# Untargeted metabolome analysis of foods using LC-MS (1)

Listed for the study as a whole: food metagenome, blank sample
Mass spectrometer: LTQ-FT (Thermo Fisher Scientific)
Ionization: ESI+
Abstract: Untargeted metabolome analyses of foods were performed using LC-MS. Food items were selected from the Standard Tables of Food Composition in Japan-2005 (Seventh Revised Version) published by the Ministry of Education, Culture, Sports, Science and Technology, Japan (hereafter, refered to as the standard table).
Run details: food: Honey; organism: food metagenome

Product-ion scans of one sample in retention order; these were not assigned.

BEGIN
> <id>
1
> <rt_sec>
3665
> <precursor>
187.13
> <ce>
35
ProductMz  Relative intensity (%)
71.923  5
122.991  7
126.970  42
145.935  9
168.961  100
END

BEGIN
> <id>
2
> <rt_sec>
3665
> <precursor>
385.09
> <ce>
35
ProductMz  Relative intensity (%)
171.002  5
228.855  5
241.072  7
258.996  8
265.148  8
276.999  45
279.038  4
282.317  5
283.112  6
295.026  76
297.168  20
306.994  7
325.024  59
331.129  5
349.127  34
367.049  100
376.345  9
END

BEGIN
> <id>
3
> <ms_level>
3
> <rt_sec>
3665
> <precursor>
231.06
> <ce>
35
ProductMz  Relative intensity (%)
83.146  7
107.088  16
124.965  10
134.964  11
147.072  86
160.872  26
163.009  22
170.878  36
175.201  30
185.116  26
186.982  46
189.084  97
195.093  27
203.180  47
213.199  100
END

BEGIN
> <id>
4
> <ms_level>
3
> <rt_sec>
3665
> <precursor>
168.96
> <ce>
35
ProductMz  Relative intensity (%)
84.895  15
94.809  8
109.095  11
123.251  5
125.368  5
126.972  100
141.181  25
151.081  32
END

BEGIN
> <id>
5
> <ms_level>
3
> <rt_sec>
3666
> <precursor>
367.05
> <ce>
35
ProductMz  Relative intensity (%)
277.306  4
296.612  8
300.863  7
337.149  22
349.102  100
END

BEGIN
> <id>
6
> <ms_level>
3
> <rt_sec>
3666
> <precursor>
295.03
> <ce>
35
ProductMz  Relative intensity (%)
182.808  21
277.211  100
END

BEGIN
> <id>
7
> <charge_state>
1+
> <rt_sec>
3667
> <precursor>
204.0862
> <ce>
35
ProductMz  Relative intensity (%)
95.978  16
113.981  72
125.986  23
138.001  34
143.971  15
150.036  10
155.935  15
167.979  100
186.089  36
END

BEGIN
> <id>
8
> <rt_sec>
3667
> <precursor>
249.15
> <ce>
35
ProductMz  Relative intensity (%)
147.041  5
172.924  11
203.086  5
231.057  100
END

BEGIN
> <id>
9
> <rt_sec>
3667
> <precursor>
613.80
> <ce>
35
ProductMz  Relative intensity (%)
339.113  19
355.154  67
438.497  31
443.152  17
450.474  28
460.139  9
461.888  38
467.856  19
526.891  28
532.477  15
537.930  9
553.198  92
556.552  19
559.823  58
569.204  100
574.691  33
578.366  28
580.377  37
596.449  57
END

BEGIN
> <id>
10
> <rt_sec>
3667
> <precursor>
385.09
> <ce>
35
ProductMz  Relative intensity (%)
205.052  7
209.106  7
241.120  10
249.082  9
259.109  22
265.082  11
277.278  35
291.283  19
295.030  77
297.248  6
301.345  10
307.162  13
323.704  8
325.118  90
326.123  8
331.054  5
338.414  14
339.377  7
349.126  42
355.026  10
361.679  4
366.658  100
367.280  95
END

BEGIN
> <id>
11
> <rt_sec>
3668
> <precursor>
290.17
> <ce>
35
ProductMz  Relative intensity (%)
199.988  100
272.183  7
281.054  12
END

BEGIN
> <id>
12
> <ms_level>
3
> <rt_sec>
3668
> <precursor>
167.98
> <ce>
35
ProductMz  Relative intensity (%)
93.706  5
110.029  100
122.115  8
126.020  60
126.967  6
137.965  37
140.146  4
150.018  52
END

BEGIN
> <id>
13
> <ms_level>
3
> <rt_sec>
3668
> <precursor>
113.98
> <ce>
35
ProductMz  Relative intensity (%)
95.919  100
END

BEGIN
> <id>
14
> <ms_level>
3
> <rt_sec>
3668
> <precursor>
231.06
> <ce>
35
ProductMz  Relative intensity (%)
83.086  10
106.910  5
109.011  28
130.996  20
134.896  17
137.151  10
147.170  15
161.125  6
162.821  14
184.953  18
188.977  20
213.197  100
END

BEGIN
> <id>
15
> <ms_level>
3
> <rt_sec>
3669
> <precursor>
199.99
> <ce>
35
ProductMz  Relative intensity (%)
146.069  5
154.993  16
161.055  5
170.078  25
181.894  17
190.995  100
END

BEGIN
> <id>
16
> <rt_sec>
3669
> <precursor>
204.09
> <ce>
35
ProductMz  Relative intensity (%)
95.966  16
113.900  57
125.978  22
137.993  27
143.952  15
149.960  6
155.996  20
167.996  100
186.077  31
END

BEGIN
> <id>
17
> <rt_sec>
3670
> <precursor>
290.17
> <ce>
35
ProductMz  Relative intensity (%)
191.084  8
200.002  100
272.114  10
281.177  18
END

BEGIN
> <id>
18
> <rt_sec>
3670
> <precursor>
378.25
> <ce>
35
ProductMz  Relative intensity (%)
140.950  100
147.050  71
157.002  21
167.065  76
178.924  41
180.942  56
182.863  28
195.072  58
210.217  19
224.171  74
226.075  88
289.136  62
324.105  19
330.277  60
333.410  89
342.934  66
350.427  28
361.099  21
END

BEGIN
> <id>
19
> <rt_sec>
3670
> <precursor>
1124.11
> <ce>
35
ProductMz  Relative intensity (%)
1123.099  100
END

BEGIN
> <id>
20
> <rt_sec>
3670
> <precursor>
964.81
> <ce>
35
ProductMz  Relative intensity (%)
428.132  27
444.057  42
571.344  40
719.587  100
END

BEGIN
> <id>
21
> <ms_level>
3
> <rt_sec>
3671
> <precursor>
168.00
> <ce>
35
ProductMz  Relative intensity (%)
68.058  5
93.940  6
109.885  100
122.000  13
124.984  7
126.016  46
126.988  10
137.902  11
149.946  79
END

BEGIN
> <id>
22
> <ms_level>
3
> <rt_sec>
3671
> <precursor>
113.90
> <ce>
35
ProductMz  Relative intensity (%)
95.960  100
END

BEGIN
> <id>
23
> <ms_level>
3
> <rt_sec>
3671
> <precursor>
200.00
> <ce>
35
ProductMz  Relative intensity (%)
142.981  5
145.881  4
154.987  41
161.083  5
170.051  45
176.163  4
181.918  17
191.043  100
END

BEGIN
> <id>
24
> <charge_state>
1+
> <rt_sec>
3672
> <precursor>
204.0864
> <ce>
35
ProductMz  Relative intensity (%)
95.875  13
113.914  69
125.954  26
126.943  5
137.929  28
143.980  16
149.997  9
156.127  21
167.922  100
186.076  37
END

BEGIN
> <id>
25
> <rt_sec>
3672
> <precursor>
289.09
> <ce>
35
ProductMz  Relative intensity (%)
126.968  32
144.923  13
169.052  6
199.173  6
222.918  5
229.063  5
235.254  7
252.877  21
271.036  100
271.841  4
END

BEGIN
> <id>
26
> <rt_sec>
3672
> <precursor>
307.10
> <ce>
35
ProductMz  Relative intensity (%)
127.043  5
145.047  20
163.068  6
180.988  6
217.224  10
228.975  9
241.085  5
252.990  7
261.008  18
265.206  6
271.030  24
279.112  7
289.115  100
289.926  8
END

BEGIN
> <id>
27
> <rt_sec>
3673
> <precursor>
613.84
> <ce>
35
ProductMz  Relative intensity (%)
204.153  10
228.852  15
306.182  17
332.330  30
337.976  19
390.450  32
401.064  16
433.262  8
439.520  9
453.555  13
457.083  47
468.417  67
481.398  10
513.122  29
514.370  18
528.819  14
539.584  5
541.366  14
555.012  25
565.958  28
569.011  68
569.677  6
570.781  13
577.590  48
579.309  13
580.844  8
595.510  100
END

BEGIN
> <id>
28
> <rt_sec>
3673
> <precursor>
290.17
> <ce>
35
ProductMz  Relative intensity (%)
200.089  100
281.042  10
END

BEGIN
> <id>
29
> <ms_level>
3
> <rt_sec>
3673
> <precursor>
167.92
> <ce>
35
ProductMz  Relative intensity (%)
109.908  84
122.043  20
125.881  100
126.909  28
138.019  24
149.882  80
END

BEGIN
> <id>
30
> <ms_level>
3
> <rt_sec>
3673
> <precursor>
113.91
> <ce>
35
ProductMz  Relative intensity (%)
95.901  100
END
